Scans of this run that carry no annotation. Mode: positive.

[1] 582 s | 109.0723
| m/z | rel. int. |
|---|---|
| 109.075 | 999 |
| 99.508 | 249 |
| 106.036 | 53 |

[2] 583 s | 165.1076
| m/z | rel. int. |
|---|---|
| 124.084 | 999 |
| 148.087 | 710 |
| 126.847 | 552 |
| 147.086 | 482 |

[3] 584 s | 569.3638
| m/z | rel. int. |
|---|---|
| 452.801 | 999 |
| 80.945 | 865 |
| 398.987 | 865 |
| 345.125 | 847 |
| 306.833 | 789 |
| 565.573 | 789 |
| 566.721 | 789 |
| 550.992 | 761 |
| 234.906 | 723 |
| 202.898 | 713 |
| 180.871 | 694 |
| 319.144 | 694 |
| 321.984 | 694 |
| 206.892 | 666 |
| 401.147 | 656 |
| 311.313 | 647 |
| 200.898 | 637 |
| 339.123 | 590 |
| 395.227 | 580 |
| 150.936 | 552 |
| 442.298 | 542 |
| 230.931 | 523 |
| 285.830 | 523 |
| 286.925 | 513 |
| 216.919 | 504 |
| 438.049 | 495 |
| 362.917 | 476 |
| 483.001 | 437 |

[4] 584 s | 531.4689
| m/z | rel. int. |
|---|---|
| 142.938 | 999 |
| 294.932 | 786 |
| 339.159 | 512 |
| 158.962 | 502 |
| 107.964 | 487 |
| 486.822 | 446 |
| 508.333 | 375 |
| 316.998 | 360 |
| 198.865 | 340 |
| 251.026 | 340 |
| 396.989 | 330 |
| 226.940 | 314 |
| 419.062 | 314 |
| 206.888 | 223 |
| 337.233 | 213 |
| 511.284 | 213 |
| 285.985 | 167 |
| 268.331 | 162 |
| 446.976 | 152 |
| 314.931 | 91 |
| 449.992 | 91 |
| 465.136 | 91 |
| 269.324 | 86 |

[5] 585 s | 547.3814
| m/z | rel. int. |
|---|---|
| 305.137 | 999 |
| 193.013 | 459 |
| 323.148 | 416 |
| 113.134 | 251 |
| 536.998 | 157 |
| 508.341 | 116 |
| 435.287 | 107 |
| 276.969 | 106 |
| 133.084 | 95 |
| 189.013 | 93 |
| 165.016 | 90 |
| 323.182 | 90 |
| 502.363 | 90 |
| 218.922 | 87 |
| 217.082 | 85 |
| 257.901 | 85 |
| 324.162 | 77 |
| 319.276 | 54 |
| 208.899 | 53 |
| 284.835 | 53 |
| 306.138 | 30 |

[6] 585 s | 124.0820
| m/z | rel. int. |
|---|---|
| 124.086 | 999 |
| 84.056 | 10 |
| 83.061 | 6 |
| 105.955 | 6 |

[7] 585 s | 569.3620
| m/z | rel. int. |
|---|---|
| 284.814 | 999 |
| 346.201 | 936 |
| 125.083 | 891 |
| 132.964 | 891 |
| 566.707 | 756 |
| 516.299 | 675 |
| 554.438 | 675 |
| 190.841 | 666 |
| 296.867 | 666 |
| 164.922 | 657 |
| 324.844 | 657 |
| 512.894 | 612 |
| 332.980 | 603 |
| 345.130 | 603 |
| 200.893 | 594 |
| 567.441 | 576 |
| 523.682 | 567 |
| 443.974 | 540 |
| 248.958 | 468 |
| 462.944 | 468 |
| 270.071 | 450 |
| 333.210 | 441 |
| 210.103 | 432 |
| 344.808 | 432 |
| 550.528 | 396 |
| 344.867 | 351 |
| 456.819 | 342 |
| 342.767 | 333 |

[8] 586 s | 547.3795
| m/z | rel. int. |
|---|---|
| 305.137 | 999 |
| 193.014 | 432 |
| 306.137 | 322 |
| 323.140 | 256 |
| 133.990 | 228 |
| 355.113 | 189 |
| 257.148 | 187 |
| 113.130 | 168 |
| 206.896 | 159 |
| 114.133 | 148 |
| 232.888 | 148 |
| 165.015 | 146 |
| 115.965 | 116 |
| 319.233 | 116 |
| 378.306 | 107 |
| 435.259 | 103 |
| 471.982 | 95 |
| 516.808 | 95 |
| 282.818 | 75 |
| 381.448 | 54 |
| 505.972 | 49 |
| 295.924 | 41 |
| 85.049 | 39 |
| 88.930 | 39 |

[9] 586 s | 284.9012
| m/z | rel. int. |
|---|---|
| 216.924 | 999 |
| 99.117 | 629 |
| 241.274 | 629 |
| 279.909 | 577 |
| 283.114 | 562 |
| 90.977 | 540 |
| 218.916 | 422 |
| 80.943 | 392 |
| 282.914 | 141 |
| 245.943 | 81 |

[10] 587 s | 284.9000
| m/z | rel. int. |
|---|---|
| 90.976 | 999 |
| 80.948 | 664 |
| 216.920 | 597 |
| 283.174 | 553 |
| 283.219 | 384 |
| 271.913 | 361 |
| 202.862 | 334 |
| 279.907 | 272 |
| 240.141 | 111 |
| 117.953 | 80 |

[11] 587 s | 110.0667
| m/z | rel. int. |
|---|---|
| 110.071 | 999 |
| 100.508 | 283 |
| 83.059 | 248 |

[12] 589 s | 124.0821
| m/z | rel. int. |
|---|---|
| 124.086 | 999 |
| 83.057 | 9 |
| 84.056 | 6 |

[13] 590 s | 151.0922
| m/z | rel. int. |
|---|---|
| 123.092 | 999 |
| 110.070 | 770 |
| 96.893 | 728 |
| 125.080 | 385 |

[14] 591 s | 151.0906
| m/z | rel. int. |
|---|---|
| 151.094 | 999 |
| 110.083 | 452 |
| 124.074 | 297 |
| 133.147 | 48 |

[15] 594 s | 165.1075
| m/z | rel. int. |
|---|---|
| 141.071 | 999 |
| 124.088 | 926 |
| 123.088 | 772 |
| 125.083 | 757 |
| 148.082 | 632 |
| 149.068 | 536 |

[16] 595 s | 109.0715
| m/z | rel. int. |
|---|---|
| 109.075 | 999 |
| 109.515 | 395 |

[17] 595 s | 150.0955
| m/z | rel. int. |
|---|---|
| 134.072 | 999 |
| 108.054 | 787 |
| 133.969 | 659 |

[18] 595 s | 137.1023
| m/z | rel. int. |
|---|---|
| 111.050 | 999 |
| 109.072 | 673 |
| 120.076 | 460 |

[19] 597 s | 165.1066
| m/z | rel. int. |
|---|---|
| 148.085 | 999 |
| 123.089 | 573 |
| 124.103 | 536 |
| 124.084 | 411 |
| 126.082 | 375 |

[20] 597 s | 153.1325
| m/z | rel. int. |
|---|---|
| 111.090 | 999 |
| 112.085 | 382 |
| 95.061 | 66 |

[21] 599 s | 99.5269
| m/z | rel. int. |
|---|---|
| 97.027 | 999 |
| 88.022 | 821 |
| 79.016 | 283 |
| 87.003 | 214 |
| 97.010 | 201 |
| 96.009 | 110 |
| 88.001 | 95 |
| 91.025 | 93 |
| 98.006 | 86 |
| 89.021 | 67 |
| 88.043 | 51 |
| 88.905 | 50 |
| 78.976 | 36 |
| 91.008 | 36 |

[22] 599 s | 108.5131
| m/z | rel. int. |
|---|---|
| 98.014 | 999 |
| 90.945 | 409 |
| 89.961 | 328 |
| 97.027 | 283 |
| 88.023 | 249 |
| 87.003 | 230 |
| 106.012 | 220 |
| 76.999 | 189 |
| 96.005 | 179 |
| 100.073 | 40 |
| 86.122 | 35 |

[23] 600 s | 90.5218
| m/z | rel. int. |
|---|---|
| 88.022 | 999 |
| 79.016 | 408 |
| 87.003 | 86 |
| 88.073 | 43 |

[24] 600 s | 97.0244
| m/z | rel. int. |
|---|---|
| 87.005 | 999 |
| 86.004 | 476 |
| 95.009 | 164 |
| 77.987 | 67 |

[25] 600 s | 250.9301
| m/z | rel. int. |
|---|---|
| 232.930 | 999 |
| 222.941 | 619 |
| 214.917 | 493 |
| 227.961 | 289 |
| 186.922 | 200 |
| 245.963 | 192 |
| 176.934 | 188 |
| 204.929 | 186 |
| 229.992 | 177 |
| 133.968 | 172 |
| 156.983 | 166 |
| 226.896 | 159 |
| 227.831 | 153 |
| 200.874 | 150 |
| 185.888 | 145 |
| 234.954 | 145 |
| 233.093 | 144 |
| 216.986 | 136 |
| 84.957 | 125 |
| 189.935 | 125 |
| 246.968 | 119 |
| 194.951 | 113 |
| 230.017 | 109 |
| 191.939 | 105 |
| 228.924 | 103 |
| 231.898 | 97 |
| 208.883 | 95 |
| 198.939 | 91 |

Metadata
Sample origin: Homo sapiens
Instrument: maXis
This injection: extract: ethanol-water 1:1; material: facial skin swab; method: C18 reverse phase, ESI positive, maXis; clinical group: healthy
Data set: Shiseido skin samples
